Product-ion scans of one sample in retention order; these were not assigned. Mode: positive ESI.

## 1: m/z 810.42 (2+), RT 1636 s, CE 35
m/e | RA (%)
:-: | :-:
736.74 | 100
680.19 | 60
737.44 | 32
1165.54 | 19
788.68 | 19
666.24 | 19
723.07 | 17
680.96 | 13
793.47 | 12
1222.54 | 11

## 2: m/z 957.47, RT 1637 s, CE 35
m/e | RA (%)
:-: | :-:
934.44 | 100
884.00 | 76
502.22 | 32
940.14 | 31
733.34 | 26
914.28 | 12
718.35 | 12
886.42 | 10
810.07 | 10
624.03 | 8

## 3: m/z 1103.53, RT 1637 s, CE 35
m/e | RA (%)
:-: | :-:
1085.59 | 100
665.42 | 97
666.23 | 91
485.45 | 78
1079.25 | 57
647.42 | 52
648.34 | 52
486.40 | 48
1074.83 | 47
1084.53 | 42

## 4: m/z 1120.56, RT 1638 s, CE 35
m/e | RA (%)
:-: | :-:
914.74 | 100
965.82 | 36
818.89 | 29
424.96 | 21
878.08 | 13
940.27 | 10
1093.39 | 6
848.25 | 6

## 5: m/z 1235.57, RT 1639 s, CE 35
m/e | RA (%)
:-: | :-:
872.47 | 100
1056.94 | 92
1191.92 | 69
1196.13 | 39
852.84 | 32
549.06 | 24
525.32 | 10
1216.22 | 8
1211.93 | 6

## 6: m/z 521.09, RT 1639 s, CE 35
m/e | RA (%)
:-: | :-:
345.12 | 100

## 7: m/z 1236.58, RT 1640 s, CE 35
m/e | RA (%)
:-: | :-:
1060.04 | 100
1057.19 | 89
1185.29 | 54
1216.19 | 52
1213.06 | 39
1049.86 | 38
1029.56 | 37
1210.67 | 31
1131.74 | 28
1195.91 | 24

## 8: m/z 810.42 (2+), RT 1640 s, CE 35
m/e | RA (%)
:-: | :-:
736.71 | 100
680.20 | 60
737.40 | 38
788.43 | 26
1165.56 | 23
666.37 | 20
723.07 | 20
680.98 | 19
1164.52 | 12
793.53 | 10

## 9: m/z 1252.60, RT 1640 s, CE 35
m/e | RA (%)
:-: | :-:
789.42 | 100
1130.58 | 86

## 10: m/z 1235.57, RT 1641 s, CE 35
m/e | RA (%)
:-: | :-:
1176.15 | 100
1209.88 | 61
629.89 | 52
1196.76 | 48
1171.60 | 42
1192.32 | 31
1073.33 | 13
1033.34 | 13
1026.20 | 10

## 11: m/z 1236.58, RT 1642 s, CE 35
m/e | RA (%)
:-: | :-:
1059.64 | 100
1204.21 | 32
1130.39 | 32
1096.16 | 28
1060.30 | 27
1198.81 | 23
1054.71 | 17
1202.53 | 16
1185.62 | 14
1194.80 | 12

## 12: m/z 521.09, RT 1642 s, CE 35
m/e | RA (%)
:-: | :-:
345.07 | 100

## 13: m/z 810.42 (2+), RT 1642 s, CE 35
m/e | RA (%)
:-: | :-:
736.73 | 100
680.26 | 54
737.48 | 31
788.40 | 20
1165.53 | 20
722.92 | 18
680.97 | 18
666.43 | 15
1164.48 | 10
793.67 | 9

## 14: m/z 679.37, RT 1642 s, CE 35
m/e | RA (%)
:-: | :-:
647.15 | 100
633.46 | 88
661.07 | 82
662.44 | 75
502.96 | 63
410.94 | 33
457.24 | 32
359.22 | 25
522.25 | 22
517.24 | 19

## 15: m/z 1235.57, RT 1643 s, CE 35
m/e | RA (%)
:-: | :-:
1217.12 | 100
1200.42 | 92
1188.26 | 48
1193.55 | 33
1051.80 | 32
841.51 | 29
1116.22 | 20
812.37 | 13

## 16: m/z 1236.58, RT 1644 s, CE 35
m/e | RA (%)
:-: | :-:
1059.97 | 100
1217.11 | 36
1198.02 | 34
1214.54 | 29
1151.75 | 28
1054.90 | 24
1051.31 | 22
1120.55 | 22
1057.27 | 21
860.48 | 18

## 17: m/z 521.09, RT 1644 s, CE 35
m/e | RA (%)
:-: | :-:
345.09 | 100

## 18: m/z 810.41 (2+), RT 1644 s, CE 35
m/e | RA (%)
:-: | :-:
736.72 | 100
680.41 | 81
737.36 | 38
788.51 | 32
1165.63 | 16
723.00 | 15
666.19 | 12
1164.70 | 10
1222.52 | 10
793.57 | 9

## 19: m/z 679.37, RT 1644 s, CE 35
m/e | RA (%)
:-: | :-:
661.22 | 100
647.20 | 71
635.46 | 57
629.09 | 50
502.78 | 48
663.14 | 46
395.54 | 45
548.31 | 45
490.24 | 43
335.46 | 37

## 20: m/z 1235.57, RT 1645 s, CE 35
m/e | RA (%)
:-: | :-:
1172.27 | 100
1134.37 | 88
1164.22 | 86
1024.92 | 70
966.29 | 62
1205.08 | 58
1029.36 | 43
1168.81 | 30
906.45 | 18
1030.14 | 8

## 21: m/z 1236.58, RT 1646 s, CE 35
m/e | RA (%)
:-: | :-:
1059.75 | 100
1198.29 | 69
1215.57 | 53
1185.77 | 48
1057.82 | 46
1220.67 | 46
1206.12 | 45
1216.32 | 36
728.31 | 28
1186.63 | 25

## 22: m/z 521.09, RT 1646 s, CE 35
m/e | RA (%)
:-: | :-:
345.04 | 100

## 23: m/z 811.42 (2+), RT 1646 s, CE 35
m/e | RA (%)
:-: | :-:
736.75 | 100
680.25 | 53
737.44 | 27
788.39 | 24
1165.49 | 16
666.14 | 14
1164.66 | 12
680.86 | 12
793.66 | 11
722.73 | 10

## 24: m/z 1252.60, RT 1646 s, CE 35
m/e | RA (%)
:-: | :-:
1017.28 | 100
1225.23 | 78
1096.07 | 37
1237.78 | 21
1106.27 | 15
1099.93 | 6

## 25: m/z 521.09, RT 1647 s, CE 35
m/e | RA (%)
:-: | :-:
345.08 | 100

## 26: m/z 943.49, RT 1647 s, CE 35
m/e | RA (%)
:-: | :-:
925.17 | 100
781.22 | 76

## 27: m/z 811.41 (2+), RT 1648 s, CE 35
m/e | RA (%)
:-: | :-:
736.76 | 100
680.43 | 51
737.45 | 33
666.36 | 19
722.89 | 18
788.33 | 17
1165.56 | 16
679.81 | 12
1164.63 | 11
1222.53 | 10

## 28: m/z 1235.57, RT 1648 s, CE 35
m/e | RA (%)
:-: | :-:
1216.47 | 100
1160.99 | 71
1218.91 | 58
1172.03 | 43
1201.50 | 41
1213.27 | 41
854.75 | 21
1179.71 | 18
965.55 | 17
1131.70 | 8

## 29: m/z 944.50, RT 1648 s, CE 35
m/e | RA (%)
:-: | :-:
764.36 | 100
927.63 | 92
900.00 | 80
801.12 | 67
908.44 | 31

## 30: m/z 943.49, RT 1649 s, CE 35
m/e | RA (%)
:-: | :-:
867.73 | 100
881.71 | 95
901.37 | 90
911.32 | 73
771.41 | 43

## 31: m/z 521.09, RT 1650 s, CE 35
m/e | RA (%)
:-: | :-:
345.08 | 100

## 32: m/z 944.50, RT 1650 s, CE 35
m/e | RA (%)
:-: | :-:
893.16 | 100
622.17 | 41
882.05 | 37
553.18 | 27
797.26 | 23
913.55 | 23
732.63 | 22
894.55 | 9

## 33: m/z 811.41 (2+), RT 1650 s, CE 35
m/e | RA (%)
:-: | :-:
736.76 | 100
680.20 | 53
737.45 | 29
788.44 | 21
1165.49 | 18
681.01 | 15
722.76 | 12
666.26 | 11
793.52 | 9
1164.49 | 9

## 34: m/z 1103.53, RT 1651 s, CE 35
m/e | RA (%)
:-: | :-:
665.37 | 100
1085.64 | 83
667.46 | 79
1057.53 | 54
648.26 | 47
608.28 | 43
649.49 | 36
1045.06 | 36
893.50 | 35
666.23 | 35

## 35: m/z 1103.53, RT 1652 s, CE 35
m/e | RA (%)
:-: | :-:
1020.39 | 100
666.35 | 55
667.36 | 52
1069.64 | 24
1085.63 | 21
647.72 | 20
485.27 | 18
894.48 | 17
649.05 | 15
972.43 | 14

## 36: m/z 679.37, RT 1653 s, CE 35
m/e | RA (%)
:-: | :-:
646.94 | 100
503.18 | 57
661.11 | 44
457.20 | 38
633.23 | 25
421.06 | 24
490.08 | 23
615.33 | 23
611.43 | 20
596.42 | 19

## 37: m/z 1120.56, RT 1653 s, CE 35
m/e | RA (%)
:-: | :-:
860.39 | 100
958.42 | 91

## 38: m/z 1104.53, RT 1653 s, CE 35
m/e | RA (%)
:-: | :-:
666.40 | 100
496.36 | 99
1020.68 | 65
894.59 | 53
995.56 | 52
668.37 | 48
1077.74 | 36
1010.48 | 33
1046.14 | 32
339.16 | 31

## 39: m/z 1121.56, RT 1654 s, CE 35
m/e | RA (%)
:-: | :-:
877.90 | 100
989.99 | 96
1091.38 | 77
745.96 | 35
890.10 | 29
442.91 | 29
878.94 | 25
790.15 | 24
898.93 | 23
472.19 | 16

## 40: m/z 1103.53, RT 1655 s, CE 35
m/e | RA (%)
:-: | :-:
666.29 | 100
665.31 | 77
893.06 | 67
1058.16 | 58
667.69 | 55
1085.84 | 52
1077.57 | 48
822.49 | 31
1088.18 | 30
487.39 | 30

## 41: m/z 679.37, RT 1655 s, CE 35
m/e | RA (%)
:-: | :-:
647.26 | 100
661.08 | 76
609.36 | 45
502.72 | 39
652.93 | 37
615.07 | 25
457.06 | 25
422.89 | 24
522.15 | 22
489.89 | 21

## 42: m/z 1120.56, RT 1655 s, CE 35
m/e | RA (%)
:-: | :-:
1034.46 | 100
796.33 | 46

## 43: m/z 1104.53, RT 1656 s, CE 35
m/e | RA (%)
:-: | :-:
667.44 | 100
1086.27 | 50
1064.06 | 46
649.58 | 44
668.30 | 44
1058.71 | 40
972.54 | 37
487.56 | 35
692.71 | 32
823.18 | 31

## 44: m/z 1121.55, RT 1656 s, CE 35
m/e | RA (%)
:-: | :-:
877.81 | 100
990.05 | 84
1010.56 | 48
747.57 | 34
1084.86 | 33
890.03 | 33
991.98 | 32
778.12 | 15
608.51 | 12
1007.50 | 9

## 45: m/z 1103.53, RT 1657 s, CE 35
m/e | RA (%)
:-: | :-:
1057.82 | 100
667.02 | 82
666.07 | 65
1085.61 | 52
861.16 | 46
1048.48 | 37
1084.90 | 27
487.31 | 26
648.41 | 24
608.54 | 22

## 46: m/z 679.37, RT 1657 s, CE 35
m/e | RA (%)
:-: | :-:
647.15 | 100
660.36 | 82
661.18 | 52
503.02 | 47
522.31 | 40
359.14 | 39
614.97 | 36
553.43 | 33
457.12 | 29
633.25 | 29

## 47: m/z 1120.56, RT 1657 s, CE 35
m/e | RA (%)
:-: | :-:
912.47 | 100
958.31 | 75
922.36 | 62
796.60 | 41
1102.41 | 39
781.45 | 23
964.78 | 14

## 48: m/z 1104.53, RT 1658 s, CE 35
m/e | RA (%)
:-: | :-:
1077.94 | 100
776.00 | 85
946.83 | 66
790.09 | 58
973.30 | 56
1086.82 | 50
942.12 | 39
706.34 | 29
893.53 | 26
996.88 | 26

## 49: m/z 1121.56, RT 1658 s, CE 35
m/e | RA (%)
:-: | :-:
990.01 | 100
765.92 | 64
877.95 | 64
777.93 | 40
959.29 | 35
1023.21 | 22
889.93 | 18
1102.22 | 15
453.59 | 13
898.07 | 13

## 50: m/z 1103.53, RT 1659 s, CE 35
m/e | RA (%)
:-: | :-:
666.39 | 100
665.44 | 52
980.39 | 45
1048.76 | 40
1076.63 | 38
1020.62 | 34
648.34 | 32
1084.48 | 32
1057.45 | 31
667.40 | 29

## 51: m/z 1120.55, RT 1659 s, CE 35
m/e | RA (%)
:-: | :-:
1076.61 | 100
652.57 | 72
1093.75 | 59
1005.55 | 55
578.51 | 41

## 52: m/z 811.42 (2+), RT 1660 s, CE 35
m/e | RA (%)
:-: | :-:
736.76 | 100
680.22 | 64
737.45 | 35
788.45 | 26
1165.51 | 20
722.74 | 13
680.89 | 13
666.21 | 12
1066.40 | 10
793.82 | 9

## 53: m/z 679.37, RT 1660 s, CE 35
m/e | RA (%)
:-: | :-:
647.15 | 100
522.05 | 90
661.12 | 62
503.18 | 46
657.78 | 43
439.12 | 36
489.95 | 33
643.12 | 31
541.45 | 30
618.72 | 30

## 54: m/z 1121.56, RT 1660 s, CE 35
m/e | RA (%)
:-: | :-:
1093.39 | 100
989.97 | 82
877.99 | 62
1098.95 | 54
621.45 | 30
890.05 | 28
869.70 | 25
1090.42 | 25
863.51 | 23
897.57 | 22

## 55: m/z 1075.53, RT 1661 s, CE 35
m/e | RA (%)
:-: | :-:
1020.21 | 100
749.24 | 29
1031.00 | 16
583.21 | 12
354.49 | 10

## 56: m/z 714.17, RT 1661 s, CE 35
m/e | RA (%)
:-: | :-:
697.13 | 100
695.21 | 24
685.64 | 21
561.04 | 19
359.95 | 16
678.55 | 14
643.74 | 14
611.50 | 10

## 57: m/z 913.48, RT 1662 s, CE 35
m/e | RA (%)
:-: | :-:
554.89 | 100
553.99 | 84
741.11 | 42
690.87 | 20
896.12 | 15
479.37 | 12
662.55 | 12
602.01 | 7
683.43 | 6
840.21 | 4

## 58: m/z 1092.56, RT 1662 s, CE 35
m/e | RA (%)
:-: | :-:
1045.97 | 100
1067.40 | 83
1062.75 | 19
1079.96 | 8

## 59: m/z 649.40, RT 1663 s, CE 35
m/e | RA (%)
:-: | :-:
633.75 | 100
561.27 | 65
359.95 | 23
628.34 | 20
585.90 | 17
631.47 | 17
511.44 | 15
502.48 | 14
455.46 | 13
288.98 | 12

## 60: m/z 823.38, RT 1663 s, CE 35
m/e | RA (%)
:-: | :-:
801.64 | 100
804.92 | 58
586.24 | 33
549.12 | 30
747.01 | 29
763.37 | 23
779.49 | 22
790.01 | 18
487.43 | 18
423.12 | 18

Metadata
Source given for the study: Spinacia oleracea
MS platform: LTQ-FT (Thermo Fisher Scientific)
This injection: cultivar: Kanaji; tissue: leaf; organism: Spinacia oleracea
Title: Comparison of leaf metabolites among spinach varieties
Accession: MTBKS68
